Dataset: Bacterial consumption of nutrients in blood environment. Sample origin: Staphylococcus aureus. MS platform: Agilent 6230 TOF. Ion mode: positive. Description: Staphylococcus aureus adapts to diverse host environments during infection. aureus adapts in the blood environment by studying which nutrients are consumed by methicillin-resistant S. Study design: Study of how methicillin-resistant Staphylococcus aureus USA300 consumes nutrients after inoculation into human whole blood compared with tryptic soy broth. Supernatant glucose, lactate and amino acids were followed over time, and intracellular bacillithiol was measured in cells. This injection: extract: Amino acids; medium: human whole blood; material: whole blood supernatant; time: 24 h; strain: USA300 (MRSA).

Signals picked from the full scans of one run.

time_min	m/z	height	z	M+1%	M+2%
9.46	273.086	1.5e5	1	14	9
9.48	79.986	3.4e6	-	-	-
9.48	97.001	2.3e6	-	-	-
9.48	81.984	2.6e5	1	7	-
9.48	98.999	1.7e5	1	4	-
9.48	273.074	1.5e5	1	15	9
9.48	147.974	7.7e4	-	-	-
9.48	235.118	4.8e4	-	-	-
9.49	235.131	5.0e4	-	-	-
9.53	74.093	4.4e6	-	-	-
9.53	138.028	6.3e5	-	-	-
9.53	254.160	6.1e5	1	15	-
9.53	155.044	2.0e5	-	-	-
9.54	189.058	5.0e4	-	-	-
9.58	75.096	2.2e5	-	-	-
9.58	115.119	1.2e5	-	-	-
9.58	98.004	8.2e4	-	-	-
9.58	132.135	6.5e4	-	-	-
9.59	121.019	4.2e5	-	-	-
9.93	241.038	2.0e5	1	10	10
10.34	241.037	3.8e5	1	9	10
10.51	121.057	5.1e5	-	-	-
10.56	122.932	4.5e4	-	-	-
10.61	60.084	1.3e5	-	-	-
10.61	235.131	7.6e4	1	15	-
10.61	77.085	4.7e4	-	-	-
10.61	171.195	4.6e4	1	16	-
10.63	235.126	7.8e4	1	15	-
10.64	273.082	1.3e5	1	14	10
10.64	257.108	7.0e4	1	16	-
10.66	273.086	1.4e5	1	14	9
10.66	132.146	9.6e4	-	-	-
10.66	367.249	9.3e4	-	-	-
10.66	257.112	7.0e4	1	15	-
10.66	90.983	6.5e4	-	-	-
10.66	134.126	5.3e4	-	-	-
10.66	147.986	4.9e4	-	-	-
10.74	74.100	5.2e6	1	5	-
10.76	255.055	5.2e4	1	11	12
10.76	189.058	4.3e4	-	-	-
10.81	141.114	3.8e4	-	-	-
11.03	171.193	4.3e4	-	-	-
11.06	258.115	4.2e4	-	-	-
11.08	258.119	4.2e4	-	-	-
11.08	58.067	4.0e4	-	-	-
11.09	207.211	1.0e5	1	12	-
11.09	243.188	4.8e4	-	-	-
11.11	104.110	1.8e7	1	8	-
11.13	60.081	1.9e5	-	-	-
11.24	102.129	1.6e5	-	-	-
11.28	268.148	5.4e4	-	-	-
11.28	258.116	5.0e4	-	-	-
11.29	230.193	2.5e6	1	13	1
11.29	296.073	1.0e5	1	11	-
11.29	258.119	6.1e4	-	-	-
11.29	268.151	6.1e4	-	-	-
11.29	252.174	4.7e4	-	-	-
11.31	94.067	8.2e4	-	-	-
11.31	280.099	5.6e4	-	-	-
11.36	213.129	3.8e4	-	-	-
11.38	115.126	1.8e5	-	-	-
11.38	83.062	4.9e4	-	-	-
11.41	141.116	1.5e5	1	11	-
11.41	87.093	5.7e4	-	-	-
11.41	199.114	5.5e4	1	13	-
11.43	131.117	7.0e4	-	-	-
11.44	173.083	4.5e4	-	-	-
11.46	132.142	9.6e4	-	-	-
11.46	247.165	4.6e4	-	-	-
11.53	252.173	5.9e4	-	-	-
11.53	268.148	4.9e4	-	-	-
11.54	230.192	3.3e6	1	13	1
11.61	130.163	1.4e6	1	11	-
11.61	90.979	1.1e5	-	-	-
11.61	178.127	4.1e4	-	-	-
11.61	149.022	4.0e4	-	-	-
11.63	173.034	5.5e4	1	8	-
11.64	132.006	7.8e4	-	-	-
11.66	229.157	1.1e5	-	-	-
11.66	190.050	6.1e4	-	-	-
11.66	171.191	4.8e4	-	-	-
11.71	156.080	1.9e5	-	-	-
11.73	200.180	1.7e5	1	13	-
11.76	101.074	3.2e5	-	-	-
11.76	173.082	5.2e4	-	-	-
11.84	94.066	1.2e5	1	8	-
11.86	133.099	4.8e5	-	-	-
11.86	116.072	6.1e4	-	-	-
11.86	309.170	5.5e4	-	-	-
11.89	175.122	5.3e4	-	-	-
11.93	149.131	2.3e5	1	13	3
11.93	194.122	5.4e4	-	-	-
11.96	121.117	5.5e4	-	-	-
11.98	133.127	4.2e4	-	-	-
11.99	147.115	2.9e6	1	8	-
11.99	130.089	1.4e5	-	-	-
11.99	170.096	7.7e4	1	14	-
11.99	169.094	4.6e4	-	-	-
12.01	189.139	8.7e4	1	11	9
12.01	188.142	7.2e4	-	-	-
